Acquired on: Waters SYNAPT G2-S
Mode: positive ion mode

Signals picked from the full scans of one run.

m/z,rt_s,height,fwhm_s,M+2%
211.102,136,2.4e2,37,-
528.527,136,2.0e2,26,-
225.157,136,1.6e2,13,-
269.184,138,4.7e2,58,-
130.152,138,4.2e2,34,-
272.221,138,3.1e2,13,-
110.064,138,3.0e2,75,-
288.181,138,2.4e2,11,-
413.273,138,2.3e2,18,-
243.286,138,1.9e2,13,-
283.048,138,1.8e2,22,-
480.321,141,5.5e2,24,-
1131.379,141,4.8e2,15,-
195.118,141,3.9e2,37,-
158.159,141,3.4e2,45,-
177.106,141,3.4e2,71,-
432.286,141,2.4e2,101,-
349.182,141,1.9e2,13,-
180.097,141,1.8e2,45,-
818.384,143,3.4e2,41,-
127.116,143,2.4e2,49,-
187.187,143,2.1e2,41,-
181.103,145,4.4e2,19,-
289.222,145,4.4e2,19,-
89.100,145,2.4e2,56,-
332.363,145,2.2e2,11,-
502.383,145,2.0e2,18,-
223.061,145,2.0e2,20,-
472.279,145,1.6e2,15,-
73.076,145,1.5e2,13,-
596.216,147,3.1e2,49,-
753.263,147,2.8e2,62,-
663.476,147,2.4e2,52,-
236.161,147,2.4e2,10,-
140.100,147,1.8e2,35,-
688.228,149,5.4e2,33,-
710.221,149,3.3e2,22,-
838.267,149,2.7e2,39,-
538.168,149,2.6e2,18,-
422.474,149,2.1e2,9,-
268.260,151,1.8e2,17,-
516.561,151,1.4e2,20,-
505.110,156,2.6e2,26,-
501.302,156,2.2e2,22,-
146.087,156,2.1e2,28,-
368.431,156,1.8e2,18,-
617.074,156,1.8e2,30,-
282.053,158,4.0e2,23,-
768.273,158,2.7e2,15,-
721.532,158,2.5e2,50,-
129.095,158,2.3e2,33,-
537.186,158,2.3e2,19,-
920.306,158,2.2e2,24,-
210.120,158,2.1e2,30,-
400.342,160,4.9e2,13,-
402.415,160,4.3e2,15,-
89.053,160,3.1e2,26,-
943.346,160,3.0e2,8,-
388.259,160,2.0e2,17,-
546.413,160,1.8e2,24,-
819.406,160,1.6e2,22,-
570.616,162,5.5e2,10,-
345.288,162,3.9e2,17,-
133.081,162,3.2e2,28,-
488.522,162,1.8e2,15,-
373.319,164,4.4e2,24,-
345.280,164,3.6e2,13,-
261.185,164,3.4e2,24,-
538.176,164,3.0e2,39,-
270.313,164,2.7e2,24,-
59.053,164,2.2e2,19,-
332.939,164,2.0e2,15,-
300.289,164,2.0e2,28,-
422.482,164,1.7e2,11,-
164.122,164,1.6e2,19,-
415.261,164,1.4e2,41,-
231.247,164,1.4e2,15,-
675.225,167,2.3e2,24,-
365.109,167,2.1e2,15,-
317.253,169,5.2e2,19,-
963.295,169,2.8e2,19,-
1023.348,169,2.8e2,56,-
309.041,169,2.0e2,9,-
505.118,169,1.8e2,13,-
537.178,171,4.6e2,20,-
324.986,171,1.7e2,39,-
1069.365,173,3.4e2,54,-
489.067,173,3.0e2,37,-
986.335,173,3.0e2,29,-
986.300,173,2.8e2,11,-
522.610,173,2.5e2,26,-
218.568,175,5.1e2,17,-
445.089,175,3.3e2,19,-
1037.312,175,2.9e2,22,-
693.212,175,2.8e2,20,-
218.405,175,2.6e2,17,-
1022.346,177,3.9e2,29,-
445.130,177,3.2e2,17,-
1021.348,177,2.8e2,28,-
218.600,180,4.6e2,18,-
994.336,180,2.9e2,26,102
218.480,182,4.5e2,13,-
266.998,182,4.5e2,77,-
141.048,182,3.8e2,22,-
218.336,182,3.1e2,15,-
218.529,182,2.8e2,13,-
218.173,184,4.3e2,15,-
520.345,184,2.2e2,16,-
445.093,186,2.3e2,37,-
1158.391,186,2.1e2,22,-
388.260,186,2.0e2,30,-
634.470,188,2.2e2,20,-
368.427,188,1.8e2,24,-
111.085,191,4.1e2,49,-
1135.362,191,3.6e2,17,-
186.053,191,3.1e2,24,-
1082.381,191,3.1e2,41,-
1070.359,191,3.0e2,54,-
195.118,191,3.0e2,26,-
100.105,191,2.3e2,22,-
222.081,191,1.5e2,20,-
1095.378,193,5.0e2,13,83
297.044,193,4.6e2,17,-
223.060,193,4.3e2,101,-
1170.397,193,4.0e2,54,-
417.041,193,3.5e2,58,-
440.219,193,3.3e2,28,-
1142.380,193,3.3e2,50,-
343.017,193,2.7e2,94,-
1113.343,193,2.2e2,49,-
996.340,193,1.9e2,11,-
223.023,193,1.7e2,49,-
183.108,193,1.7e2,24,-
763.255,195,3.9e2,31,-
243.285,195,3.9e2,13,-
1068.357,195,3.2e2,43,-
1169.409,195,3.0e2,15,-
166.080,195,2.6e2,21,-
1038.312,195,2.4e2,19,-
1157.399,195,2.3e2,45,-
917.741,195,2.2e2,9,-
362.309,195,2.2e2,22,-
89.053,195,1.6e2,22,-
1083.374,197,3.5e2,26,-
365.110,197,2.7e2,26,-
764.244,197,2.3e2,37,-
248.056,197,2.3e2,41,-
608.400,197,1.6e2,22,-
59.053,199,3.6e2,9,-
272.255,199,2.7e2,17,-
509.467,199,2.6e2,22,-
298.079,199,2.1e2,51,-
911.282,201,2.7e2,24,-
911.309,201,2.5e2,21,-
921.770,201,2.3e2,22,-
227.196,201,2.2e2,26,-
949.345,201,1.1e2,17,-
873.300,205,5.3e2,11,-
753.270,205,4.4e2,50,-
270.313,205,3.4e2,26,-
268.262,205,3.3e2,13,-
537.499,205,3.2e2,49,-
817.691,205,2.6e2,43,-
1171.408,205,2.5e2,19,-
901.844,205,2.0e2,16,-
431.093,207,4.8e2,43,-
796.772,207,4.2e2,11,-
200.233,207,3.8e2,17,-
810.784,207,2.8e2,54,-
808.774,207,2.2e2,26,-
130.135,207,2.1e2,22,-
1024.349,207,2.0e2,67,-
1144.388,208,5.0e2,22,51
694.207,208,4.2e2,58,-
523.481,208,3.0e2,15,-
209.007,208,2.7e2,70,-
876.838,208,2.6e2,33,-
1158.412,208,2.5e2,20,-
272.259,208,2.3e2,30,-
528.526,208,1.8e2,11,-
947.337,208,1.8e2,15,-
897.770,208,1.4e2,22,-
207.028,210,5.5e2,73,-
688.236,210,4.9e2,17,-
822.783,210,4.3e2,21,-
898.817,210,3.6e2,18,-
346.348,210,3.3e2,20,-
838.274,210,3.1e2,32,-
596.215,210,2.8e2,52,-
210.181,210,2.4e2,41,-
722.536,210,2.2e2,30,-
570.473,210,1.8e2,19,-
985.330,212,4.8e2,13,-
1142.397,212,3.9e2,30,-
1143.385,212,3.9e2,32,-
986.309,212,3.8e2,17,-
516.548,212,3.6e2,17,-
819.395,212,3.1e2,51,-
848.806,212,3.1e2,62,-
577.538,212,2.9e2,24,-
285.333,212,2.6e2,28,-
900.835,212,2.5e2,41,-
596.223,212,1.7e2,24,-
297.046,214,5.5e2,81,-
836.802,214,4.1e2,15,-
539.177,214,3.7e2,56,-
948.328,214,3.7e2,53,-
358.373,214,3.6e2,54,-
738.262,214,3.6e2,56,-
721.535,214,3.0e2,37,-
552.654,214,2.5e2,11,-
876.297,214,2.1e2,26,-
614.501,214,1.4e2,11,-
140.100,214,1.3e2,13,-
270.103,218,4.2e2,23,-
663.475,218,4.2e2,30,-
326.967,218,3.8e2,66,-
537.503,218,3.6e2,26,-
820.777,218,2.2e2,17,-
601.538,218,2.1e2,26,-
831.718,218,1.8e2,30,-
794.298,220,4.6e2,47,-
523.486,220,4.4e2,70,-
171.143,220,3.7e2,106,-
519.151,220,3.2e2,73,-
549.503,220,3.1e2,49,-
782.749,220,2.7e2,30,-
372.068,220,2.6e2,17,-
603.554,220,2.5e2,30,-
899.818,220,2.4e2,30,-
330.314,220,1.9e2,17,-
218.151,220,1.8e2,18,-
316.247,222,3.6e2,28,-
764.234,222,3.0e2,19,-
1021.352,222,2.6e2,26,-
552.523,222,2.3e2,34,-
576.526,222,2.2e2,24,-
346.351,222,1.9e2,17,-
797.767,222,1.7e2,41,-
794.289,224,5.1e2,19,-
711.237,224,3.7e2,49,-
766.303,224,3.6e2,26,-
371.105,224,3.0e2,49,-
898.827,224,2.6e2,8,-
219.185,224,2.3e2,39,-
269.299,224,2.3e2,22,-
543.583,224,1.7e2,39,-
504.118,226,4.4e2,47,-
1060.337,226,3.9e2,16,-
845.727,226,1.6e2,30,-
575.517,226,1.5e2,26,-
551.515,227,5.4e2,18,-
949.327,227,3.4e2,88,-
149.018,227,3.2e2,121,-
286.311,227,3.1e2,37,-
895.756,227,2.4e2,22,-
103.948,227,1.3e2,17,-
522.610,231,3.4e2,106,-
693.214,231,3.1e2,9,-
357.015,231,2.9e2,58,-
766.297,231,2.8e2,17,-
228.265,231,2.7e2,47,-
772.260,231,1.7e2,15,-
873.300,233,4.1e2,24,-
283.048,233,4.1e2,37,-
517.258,233,2.8e2,60,-
564.373,233,2.6e2,35,-
439.213,233,2.3e2,54,-
261.131,233,2.2e2,24,-
327.080,233,2.2e2,19,-
422.478,235,5.1e2,39,-
689.224,235,4.1e2,54,-
874.829,235,2.3e2,15,-
332.768,235,2.0e2,15,-
1022.356,235,1.7e2,17,-
795.296,237,2.4e2,37,-
502.295,237,1.8e2,41,-
920.311,237,1.5e2,26,-
614.200,239,4.4e2,37,-
617.068,239,3.6e2,67,-
877.839,239,3.4e2,30,-
243.285,239,3.2e2,97,-
551.522,239,2.8e2,17,-
305.158,239,2.3e2,11,-
850.824,239,2.2e2,52,-
415.263,239,2.0e2,14,-
215.253,242,5.6e2,60,-
417.042,242,3.1e2,75,-
372.067,242,3.0e2,47,-
316.286,242,2.3e2,24,-
577.143,242,2.1e2,43,-
416.043,244,5.2e2,54,-
577.537,244,3.3e2,30,-
663.478,244,3.0e2,43,-
871.749,244,2.9e2,30,-
502.387,244,1.9e2,17,-
1072.352,244,1.9e2,18,-
843.718,244,1.6e2,17,-
824.798,246,2.7e2,64,-
217.101,246,2.7e2,33,-
338.345,246,2.4e2,31,-
952.317,246,2.0e2,17,-
74.090,246,2.0e2,24,-
902.856,246,2.0e2,47,-
876.831,248,3.1e2,45,-
440.215,248,2.5e2,15,-
231.247,248,1.8e2,22,-
364.326,250,2.6e2,19,-
282.051,252,5.3e2,50,-
551.642,252,5.2e2,24,-
663.473,252,3.4e2,37,-
210.183,252,3.1e2,9,-
445.092,252,2.7e2,23,-
794.284,252,2.6e2,15,-
432.285,252,2.3e2,20,-
346.349,252,2.0e2,13,-
804.522,252,1.5e2,17,-
1133.370,255,5.0e2,35,-
528.527,255,4.1e2,39,-
634.470,255,3.2e2,23,-
472.465,255,2.7e2,13,-
158.160,255,2.0e2,17,-
83.078,255,1.4e2,35,-
327.203,257,4.6e2,35,-
537.501,257,3.3e2,31,-
332.994,257,3.0e2,15,-
546.416,257,3.0e2,33,-
430.448,257,2.5e2,32,-
543.586,257,2.3e2,22,-
562.361,257,2.1e2,15,-
399.255,257,1.9e2,39,-
389.404,257,1.9e2,24,-
332.308,259,4.0e2,26,-
505.115,259,3.0e2,15,-
596.221,259,2.9e2,30,-
195.117,259,2.8e2,26,-
333.059,259,2.5e2,26,-
99.085,259,2.5e2,43,-
253.141,259,2.1e2,15,-
166.102,261,3.1e2,22,-
333.041,261,3.0e2,15,-
838.267,261,2.6e2,77,-
266.997,261,2.5e2,28,-
124.081,263,3.9e2,103,-
394.446,263,3.0e2,60,-
489.066,263,2.4e2,71,-
186.053,263,2.4e2,47,-
423.482,263,2.3e2,43,-
338.342,263,1.9e2,39,-
614.195,265,3.3e2,18,-
314.341,265,3.2e2,33,-
346.346,265,3.1e2,24,-
873.309,265,2.6e2,18,-
333.169,265,2.4e2,29,-
333.007,265,2.0e2,28,-
358.071,265,1.9e2,31,-
211.140,265,1.7e2,18,-
402.415,268,5.5e2,37,-
335.342,268,4.6e2,62,-
200.233,268,2.9e2,62,-
222.082,268,1.5e2,20,-
261.129,270,2.9e2,20,-
343.297,270,2.8e2,62,-
357.015,270,2.6e2,31,-
608.405,270,2.3e2,28,-
332.378,270,2.3e2,28,-
300.290,270,2.3e2,19,-
446.091,270,1.8e2,13,-
994.337,270,1.3e2,19,-
501.292,272,4.8e2,31,-
213.236,272,4.0e2,11,-
349.332,272,2.4e2,20,-
91.047,274,3.5e2,39,-
819.394,274,3.4e2,84,-
614.201,274,3.2e2,35,-
228.232,274,1.3e2,18,-
516.259,276,5.5e2,13,-
228.266,276,2.8e2,41,-
652.431,276,2.1e2,22,-
948.331,279,4.8e2,15,-
947.328,279,4.7e2,37,-
286.310,279,4.2e2,151,-
721.532,279,4.0e2,20,-
571.617,279,3.5e2,65,-
59.053,279,3.1e2,41,-
564.371,279,2.7e2,32,-
333.030,279,2.5e2,17,-
332.562,279,2.0e2,13,-
151.092,279,1.5e2,13,-
445.093,281,3.8e2,13,-
332.973,281,3.6e2,17,-
912.290,281,3.0e2,34,-
374.346,281,2.4e2,52,-
447.279,281,2.2e2,21,-
343.017,281,2.0e2,24,-
1057.324,283,3.6e2,18,-
332.944,283,3.4e2,15,-
333.062,283,2.8e2,20,-
166.080,283,2.3e2,28,-
528.530,285,2.8e2,13,-
